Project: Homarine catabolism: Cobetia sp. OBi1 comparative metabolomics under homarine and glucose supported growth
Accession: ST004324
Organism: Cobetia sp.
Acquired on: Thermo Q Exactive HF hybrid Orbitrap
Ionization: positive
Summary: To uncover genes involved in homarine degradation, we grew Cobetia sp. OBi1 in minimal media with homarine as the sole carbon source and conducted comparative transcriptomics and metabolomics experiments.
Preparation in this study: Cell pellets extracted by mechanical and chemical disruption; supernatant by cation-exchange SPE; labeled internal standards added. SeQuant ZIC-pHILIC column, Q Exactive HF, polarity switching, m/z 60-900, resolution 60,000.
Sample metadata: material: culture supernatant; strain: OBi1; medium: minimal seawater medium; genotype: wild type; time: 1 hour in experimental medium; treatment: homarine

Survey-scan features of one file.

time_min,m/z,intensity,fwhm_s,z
3.23,121.053,7.8e4,6,-
3.23,155.045,7.7e4,24,-
3.23,153.066,5.2e4,21,-
3.23,258.170,3.4e4,7,-
3.23,493.328,3.3e4,53,-
3.23,162.113,2.9e4,34,-
3.23,107.086,2.8e4,53,-
3.23,196.170,2.6e4,16,-
3.23,371.093,2.6e4,11,-
3.23,177.114,2.6e4,8,-
3.23,355.995,2.4e4,16,-
3.23,227.908,2.4e4,14,-
3.23,256.166,2.4e4,6,-
3.23,335.981,2.3e4,22,-
3.24,155.118,2.4e4,16,-
3.24,253.128,2.1e4,12,-
3.24,196.097,2.0e4,10,-
3.26,186.067,8.2e4,31,-
3.26,208.097,6.3e4,36,-
3.26,125.096,3.0e4,26,-
3.26,97.065,2.8e4,17,-
3.26,207.124,2.5e4,31,-
3.26,108.045,2.5e4,24,-
3.26,73.085,2.4e4,16,-
3.26,184.097,2.2e4,14,-
3.27,94.046,1.3e5,28,-
3.27,122.060,6.0e4,22,-
3.27,371.327,4.1e4,146,-
3.27,196.108,4.0e4,35,-
3.27,171.056,4.0e4,25,-
3.27,128.082,3.1e4,25,-
3.27,134.081,3.0e4,21,-
3.27,172.153,2.9e4,4,-
3.27,472.177,2.7e4,4,-
3.27,202.108,2.6e4,23,-
3.27,377.144,2.2e4,17,-
3.29,354.099,1.4e5,141,-
3.29,297.050,1.0e5,156,-
3.29,214.984,3.2e4,11,-
3.29,375.157,3.1e4,50,-
3.29,126.078,3.0e4,53,-
3.29,252.123,2.9e4,15,-
3.29,158.081,2.7e4,20,-
3.29,126.103,2.7e4,16,-
3.30,233.186,8.7e4,28,-
3.30,113.071,8.6e4,63,-
3.30,221.059,3.0e4,8,-
3.30,186.186,2.8e4,16,-
3.30,202.144,2.4e4,15,-
3.30,162.103,2.1e4,9,-
3.32,176.002,1.9e5,12,-
3.32,125.082,1.6e5,19,-
3.32,137.035,7.1e4,18,-
3.32,208.170,3.5e4,101,-
3.32,243.207,2.5e4,58,-
3.33,255.112,4.5e4,22,-
3.33,141.074,3.1e4,40,-
3.33,178.123,2.3e4,10,-
3.35,258.170,3.3e4,34,-
3.35,79.042,2.9e4,46,-
3.35,91.042,2.5e4,20,-
3.35,399.109,2.2e4,11,-
3.36,82.066,2.3e4,10,-
3.36,177.066,2.2e4,9,-
3.36,358.130,2.2e4,5,-
3.38,106.087,1.5e5,109,-
3.38,708.512,5.5e4,126,-
3.38,163.098,5.1e4,7,-
3.38,104.037,4.4e4,165,-
3.38,379.044,3.9e4,111,-
3.38,150.078,3.8e4,14,-
3.38,210.197,3.6e4,125,-
3.38,151.116,2.8e4,9,-
3.38,189.114,2.8e4,97,-
3.38,212.212,2.8e4,60,-
3.38,152.107,2.7e4,28,-
3.38,129.103,2.5e4,17,-
3.38,165.103,2.1e4,10,-
3.38,204.124,2.1e4,6,-
3.39,166.087,2.1e5,51,-
3.39,105.045,7.1e4,11,-
3.39,148.051,5.0e4,20,-
3.39,354.052,4.5e4,86,-
3.39,302.306,3.0e4,72,-
3.41,121.053,2.1e5,11,-
3.41,132.003,5.4e4,15,-
3.41,207.040,3.3e4,17,-
3.41,275.278,3.3e4,120,-
3.41,203.101,2.9e4,4,-
3.41,148.040,2.8e4,16,-
3.41,233.112,2.7e4,11,-
3.42,130.006,1.4e5,16,-
3.42,75.056,1.3e5,33,-
3.42,376.141,7.9e4,118,-
3.42,73.066,3.0e4,46,-
3.42,437.044,2.9e4,42,-
3.42,158.097,2.8e4,37,-
3.42,102.067,2.4e4,14,-
3.42,316.285,2.4e4,12,-
3.42,84.082,2.4e4,6,-
3.42,101.080,2.3e4,18,-
3.42,371.092,2.2e4,7,-
3.42,101.060,2.2e4,5,-
3.44,220.170,3.2e4,102,-
3.44,158.093,2.5e4,9,-
3.44,139.075,2.4e4,12,-
3.44,186.197,2.4e4,16,-
3.44,278.212,2.2e4,32,-
3.44,273.127,2.2e4,10,-
3.46,111.056,1.6e5,25,-
3.46,215.082,7.9e4,33,-
3.46,403.047,6.7e4,72,-
3.46,324.041,4.6e4,17,-
3.46,473.265,4.4e4,82,-
3.46,227.907,2.9e4,12,-
3.46,312.159,2.9e4,14,-
3.46,407.051,2.5e4,7,-
3.46,115.095,2.5e4,14,-
3.46,156.139,2.4e4,22,-
3.46,94.546,2.3e4,11,-
3.46,228.124,2.2e4,18,-
3.47,167.155,5.5e4,157,-
3.47,224.100,4.2e4,127,-
3.47,125.039,3.8e4,31,-
3.47,171.079,2.9e4,9,-
3.47,398.041,2.8e4,20,-
3.47,164.054,2.8e4,17,-
3.47,172.153,2.4e4,19,-
3.47,215.088,2.3e4,15,-
3.49,134.060,2.1e5,16,-
3.49,126.055,1.1e5,16,-
3.49,214.062,8.8e4,93,-
3.49,98.061,8.3e4,32,-
3.49,114.111,5.6e4,129,-
3.49,460.270,5.3e4,145,-
3.49,355.026,4.7e4,75,-
3.49,680.481,3.9e4,37,-
3.49,195.077,3.4e4,56,-
3.49,167.090,3.1e4,13,-
3.49,245.096,3.1e4,37,-
3.49,374.020,2.9e4,18,-
3.49,114.067,2.8e4,6,-
3.49,397.974,2.7e4,23,-
3.49,397.167,2.6e4,9,-
3.49,709.516,2.6e4,33,-
3.49,313.176,2.5e4,17,-
3.49,186.953,2.4e4,14,-
3.49,165.991,2.4e4,21,-
3.49,106.066,2.3e4,15,-
3.49,165.139,2.3e4,10,-
3.50,94.046,1.4e5,18,-
3.50,182.166,1.1e5,239,-
3.50,168.066,8.8e4,19,-
3.50,124.076,8.3e4,30,-
3.50,123.027,6.9e4,29,-
3.50,140.144,3.2e4,9,-
3.50,131.082,2.9e4,16,-
3.50,294.207,2.4e4,21,-
3.52,196.097,2.0e4,8,-
3.53,135.056,1.4e5,20,-
3.53,165.066,1.1e5,44,-
3.53,62.983,2.2e4,6,-
3.53,73.085,2.1e4,7,-
3.53,284.295,2.1e4,10,-
3.55,358.991,8.5e4,90,-
3.55,93.045,5.2e4,88,-
3.55,286.213,2.9e4,101,-
3.55,461.052,2.1e4,9,-
3.56,196.109,4.1e4,13,-
3.56,410.375,2.8e4,14,-
3.56,227.212,2.4e4,14,-
3.56,175.098,2.4e4,15,-
3.56,186.186,2.2e4,7,-
3.56,332.186,2.2e4,5,-
3.56,279.060,2.0e4,6,-
3.58,158.166,5.4e4,88,-
3.58,177.066,2.8e4,38,-
3.58,109.102,2.7e4,64,-
3.58,169.002,2.6e4,8,-
3.58,198.149,2.3e4,44,-
3.59,160.097,4.5e4,70,-
3.59,388.212,4.1e4,130,-
3.59,153.077,2.8e4,63,-
3.59,153.091,2.8e4,7,-
3.61,184.181,6.3e4,164,-
3.61,185.092,4.5e4,23,-
3.61,323.077,3.5e4,47,-
3.61,335.981,3.5e4,71,-
3.61,383.114,3.2e4,9,-
3.61,359.205,2.2e4,12,-
3.61,186.197,2.1e4,19,-
3.62,534.088,4.9e4,68,-
3.62,95.044,3.2e4,51,-
3.62,100.040,3.2e4,44,-
3.62,111.045,3.0e4,18,-
3.62,352.177,2.5e4,6,-
3.62,536.166,2.4e4,8,-
3.62,399.109,2.3e4,10,-
3.64,241.028,3.0e4,20,-
3.64,126.046,2.9e4,39,-
3.64,472.177,2.7e4,14,-
3.64,407.050,2.5e4,30,-
3.64,128.954,2.1e4,13,-
3.64,117.066,2.0e4,6,-
3.64,215.088,2.0e4,6,-
3.65,203.101,2.7e4,7,-
3.65,129.103,2.2e4,20,-
3.65,89.060,2.1e4,5,-
3.67,174.113,8.0e4,45,-
3.67,145.097,6.1e4,22,-
3.67,108.081,2.7e4,24,-
3.67,399.016,2.4e4,22,-
3.67,131.082,2.1e4,6,-
3.67,428.276,2.0e4,22,-
3.68,273.254,3.2e4,119,-
3.68,301.073,3.2e4,28,-
3.68,377.008,2.5e4,6,-
3.68,202.144,2.1e4,16,-
3.70,355.995,2.9e4,19,-
3.70,663.454,2.7e4,6,-
3.70,211.108,2.5e4,17,-
3.72,302.103,3.2e4,49,-
3.72,209.102,2.7e4,12,-
3.72,314.148,2.7e4,16,-
3.73,107.061,6.7e4,80,-
3.73,106.066,3.2e4,6,-
3.73,207.124,2.5e4,38,-
3.75,112.062,1.5e5,10,-
3.75,162.066,9.0e4,50,-
3.75,96.056,7.1e4,9,-
3.75,230.045,5.9e4,19,-
3.75,128.071,5.6e4,28,-
3.75,86.097,5.0e4,13,-
3.75,334.311,3.3e4,10,-
3.75,322.038,2.5e4,22,-
3.75,126.092,2.5e4,37,-
3.75,113.046,2.3e4,6,-
3.75,148.040,2.1e4,12,-
3.76,172.097,1.6e5,27,-
3.76,174.149,2.6e4,18,-
3.76,84.082,2.5e4,8,-
3.76,101.080,2.5e4,37,-
3.76,68.050,2.4e4,10,-
3.76,721.507,2.2e4,9,-
3.76,399.395,2.0e4,8,-
3.78,272.970,7.3e4,124,-
3.78,165.991,3.1e4,6,-
3.78,102.034,2.8e4,18,-
3.79,140.082,7.0e4,43,-
3.79,84.056,5.0e4,25,-
3.79,219.170,3.3e4,38,-
3.79,188.071,3.3e4,40,-
3.79,358.130,2.8e4,12,-
3.79,261.121,2.6e4,16,-
3.79,192.124,2.4e4,18,-
3.79,155.118,2.1e4,10,-
3.81,212.074,5.0e4,30,-
3.81,139.076,2.6e4,40,-
3.81,149.060,2.2e4,13,-
3.82,190.061,3.4e4,31,-
3.82,431.385,2.8e4,54,-
3.82,126.128,2.6e4,16,-
3.82,127.062,2.3e4,16,-
3.82,204.124,2.1e4,8,-
3.82,216.124,2.0e4,10,-
3.84,136.040,6.4e4,21,-
3.84,103.087,4.9e4,40,-
3.84,310.045,2.9e4,6,-
3.84,117.042,2.6e4,7,-
3.84,227.212,2.5e4,6,-
3.84,144.081,2.3e4,8,-
3.84,169.002,2.2e4,9,-
3.85,203.046,5.6e4,40,-
3.85,164.034,4.2e4,21,-
3.85,115.095,2.5e4,32,-
3.85,203.101,2.4e4,13,-
3.85,169.097,2.1e4,9,-
3.88,126.103,3.4e4,39,-
3.88,437.044,2.7e4,15,-
3.88,150.086,2.6e4,21,-
3.88,211.108,2.5e4,26,-
3.88,203.082,2.5e4,35,-
3.88,210.113,2.4e4,14,-
3.88,158.082,2.4e4,16,-
3.88,171.138,2.0e4,7,-
3.90,105.045,6.9e4,6,-
3.90,150.078,3.5e4,22,-
3.90,278.212,2.4e4,18,-
3.91,239.049,3.6e4,31,-
3.91,148.097,2.7e4,9,-
3.91,212.212,2.7e4,21,-
3.93,89.072,2.7e4,15,-
3.93,158.118,2.6e4,49,-
3.93,186.149,2.4e4,11,-
3.93,196.091,2.0e4,7,-
3.95,186.186,3.7e4,35,-
3.95,100.040,2.8e4,33,-
3.95,195.088,2.5e4,22,-
3.95,240.077,2.2e4,21,-
3.95,172.134,2.2e4,9,-
3.95,84.045,2.0e4,8,-
3.95,398.041,2.0e4,7,-
3.96,118.123,6.8e4,82,-
3.96,313.998,3.6e4,83,-
3.96,258.280,3.4e4,57,-
3.96,192.066,2.6e4,24,-
3.96,82.066,2.4e4,8,-
3.98,162.055,1.7e5,22,1
3.98,244.264,5.7e4,18,-
3.98,144.175,3.0e4,8,-
3.98,184.134,2.8e4,12,-
3.98,316.285,2.5e4,32,-
3.98,191.129,2.3e4,6,-
3.98,302.197,2.2e4,13,-
3.99,315.301,9.8e4,21,-
3.99,196.170,4.4e4,14,-
3.99,154.123,2.6e4,29,-
3.99,261.122,2.4e4,15,-
3.99,193.134,2.3e4,17,-
3.99,130.123,2.0e4,5,-
4.01,111.064,3.3e4,28,-
4.01,140.144,2.8e4,21,-
4.01,332.186,2.8e4,24,-
4.01,186.113,2.4e4,29,-
4.01,340.349,2.3e4,14,-
4.01,202.144,2.3e4,17,-
4.01,261.076,2.2e4,9,-
4.01,299.044,2.2e4,14,-
4.01,125.046,2.0e4,12,-
4.02,378.042,1.5e5,128,-
4.02,84.081,2.7e4,5,-
4.02,232.155,2.3e4,8,-
4.02,227.212,2.2e4,16,-
4.04,111.081,3.0e4,21,-
4.04,155.118,2.7e4,18,-
4.04,127.123,2.0e4,7,-
4.05,105.045,7.2e4,14,-
4.05,181.069,5.6e4,26,-
4.05,238.119,3.8e4,27,-
4.05,428.276,2.6e4,8,-
4.05,186.953,2.2e4,9,-
4.07,134.072,2.5e4,8,-
4.07,73.085,2.3e4,12,-
4.07,129.139,2.1e4,6,-
4.08,358.202,7.0e4,141,-
4.08,342.108,3.0e4,33,-
4.08,233.112,2.6e4,39,-
4.08,663.454,2.5e4,18,-
4.08,177.114,2.4e4,15,-
4.08,210.113,2.3e4,19,-
4.08,721.507,2.3e4,21,-
4.10,449.338,7.4e4,17,-
4.10,225.033,3.2e4,19,-
4.10,141.074,3.1e4,12,-
4.10,493.349,3.0e4,6,-
4.10,397.167,2.7e4,6,-
4.10,366.373,2.1e4,9,-
4.11,127.073,1.1e5,19,-
4.11,225.208,8.3e4,70,-
4.11,94.546,2.8e4,24,-
4.11,172.153,2.5e4,11,-
4.11,536.166,2.3e4,23,-
4.13,155.068,1.8e5,18,-
4.13,228.233,3.3e4,73,-
4.13,245.096,3.0e4,45,-
4.15,62.983,2.1e4,7,-
4.16,136.076,3.4e4,48,-
4.16,286.118,3.0e4,20,-
4.16,134.097,2.5e4,38,-
4.16,114.067,2.2e4,12,-
4.16,302.197,2.1e4,6,-
4.18,144.139,1.1e5,18,-
4.18,182.118,1.0e5,18,-
4.18,143.082,3.5e4,83,-
4.18,126.077,3.0e4,8,-
4.18,128.082,3.0e4,51,-
4.18,102.067,3.0e4,52,-
4.18,340.349,2.4e4,6,-
4.18,377.145,2.1e4,18,-
4.18,198.149,2.0e4,10,-
4.19,196.097,3.1e4,41,-
4.19,164.971,2.9e4,119,-
4.19,227.903,2.8e4,9,-
4.21,200.071,3.3e4,28,-
4.21,140.054,3.0e4,21,-
4.21,153.066,2.6e4,9,-
4.21,310.045,2.5e4,23,-
4.21,334.311,2.4e4,8,-
4.21,79.042,2.1e4,10,-
4.22,383.115,2.0e5,13,-
4.22,112.040,1.2e5,38,-
4.22,172.016,1.2e5,24,-
4.22,326.175,1.1e5,15,-
4.22,174.013,4.0e4,24,-
4.22,202.217,3.4e4,27,-
4.22,185.165,2.1e4,11,-
4.22,127.062,2.1e4,10,-
4.24,396.110,1.7e5,12,-
4.24,425.125,4.6e4,13,-
4.24,138.092,2.9e4,44,-
